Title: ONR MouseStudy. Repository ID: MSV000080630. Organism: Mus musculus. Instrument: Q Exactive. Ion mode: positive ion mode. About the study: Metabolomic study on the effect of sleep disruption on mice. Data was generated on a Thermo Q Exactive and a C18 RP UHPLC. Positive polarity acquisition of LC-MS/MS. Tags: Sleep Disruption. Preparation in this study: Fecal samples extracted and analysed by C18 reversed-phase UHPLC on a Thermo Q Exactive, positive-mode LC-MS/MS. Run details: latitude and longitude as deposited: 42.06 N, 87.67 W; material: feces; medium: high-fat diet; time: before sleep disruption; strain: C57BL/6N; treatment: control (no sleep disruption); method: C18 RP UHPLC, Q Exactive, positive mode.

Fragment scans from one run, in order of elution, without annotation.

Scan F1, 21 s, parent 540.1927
mz <- c(540.1926, 430.1867, 429.1843, 411.1735, 355.1474, 281.1107, 133.9977)
intensity <- c(58, 24, 100, 40, 4, 8, 5)

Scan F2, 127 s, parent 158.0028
mz <- c(153.9558, 146.9613, 135.9453, 128.9507, 125.9610, 125.0025, 107.9504, 106.9919, 97.0076, 90.9477, 88.9684, 78.9972, 72.9374, 55.9349)
intensity <- c(14, 23, 19, 37, 8, 100, 6, 45, 33, 7, 6, 8, 5, 31)

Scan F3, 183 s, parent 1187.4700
mz <- c(869.7384, 842.5059, 620.6747, 562.0777, 514.2834, 496.2709, 483.9276, 479.2640, 478.2621, 461.2528, 460.2511, 398.0508, 353.2465, 336.2406, 335.2356, 328.2600, 317.2267, 253.1597, 235.1479, 227.1442, 208.0641, 197.1320, 158.9072, 126.0222, 91.9776, 91.9261, 87.0996)
intensity <- c(5, 6, 6, 6, 10, 24, 6, 22, 100, 9, 50, 5, 10, 20, 78, 5, 9, 8, 8, 6, 29, 5, 5, 33, 4, 11, 4)

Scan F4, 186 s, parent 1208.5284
mz <- c(516.2982, 498.2881, 481.2811, 480.2771, 463.2704, 462.2670, 338.2560, 337.2521, 319.2417, 227.1784, 227.1431, 213.1636, 209.1324, 208.0637, 199.1479, 159.1169, 126.0219)
intensity <- c(6, 20, 6, 29, 22, 100, 8, 45, 20, 5, 12, 5, 12, 11, 5, 5, 27)

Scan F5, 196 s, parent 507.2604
mz <- c(383.1797, 382.1760, 304.1730, 303.1695, 235.1230, 217.0976, 203.0820, 181.1052, 180.1019, 171.0918, 166.0863, 144.0806, 124.0758, 119.0851, 86.0964)
intensity <- c(5, 23, 8, 41, 8, 6, 6, 8, 100, 32, 15, 14, 11, 4, 4)

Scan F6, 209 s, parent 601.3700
mz <- c(601.3688, 504.2752, 486.2645, 467.2846, 465.2852, 361.2518, 148.0038)
intensity <- c(28, 27, 58, 6, 6, 5, 100)

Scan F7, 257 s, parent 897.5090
mz <- c(802.5914, 464.2421, 463.2384, 448.6761, 445.2275, 358.2844, 357.2784, 148.0036, 82.9452)
intensity <- c(6, 20, 100, 6, 38, 5, 22, 5, 5)

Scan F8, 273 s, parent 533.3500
mz <- c(383.3335, 368.9523, 194.7690, 165.0896, 161.1311, 147.1154, 126.0219, 108.8930, 107.0857, 103.0390, 95.0856, 91.9286, 85.0281)
intensity <- c(62, 52, 57, 56, 56, 53, 100, 49, 60, 96, 49, 52, 50)

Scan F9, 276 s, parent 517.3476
mz <- c(517.3448, 473.9959, 447.2402, 369.2083, 298.7133, 287.1956, 196.1409, 162.0556, 126.0216, 95.0854, 93.0696, 91.9256, 81.0699, 66.0384, 64.0510)
intensity <- c(100, 3, 4, 3, 2, 2, 3, 2, 3, 2, 2, 2, 4, 2, 2)

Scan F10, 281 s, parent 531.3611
mz <- c(531.3613, 367.1913, 345.9225, 319.3863, 315.2255, 281.1847, 177.2255, 140.0678, 107.0849, 103.0387, 79.0546)
intensity <- c(100, 10, 8, 9, 9, 7, 7, 11, 10, 7, 6)

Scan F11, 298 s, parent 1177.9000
mz <- c(375.2886, 358.2825, 357.2790, 339.2680)
intensity <- c(6, 19, 100, 12)

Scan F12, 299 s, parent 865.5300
mz <- c(475.2383, 474.3296, 474.2430, 473.3222, 473.2397, 438.2675, 437.2643, 436.2527, 82.9451, 80.9480)
intensity <- c(9, 4, 15, 21, 43, 4, 19, 4, 23, 100)
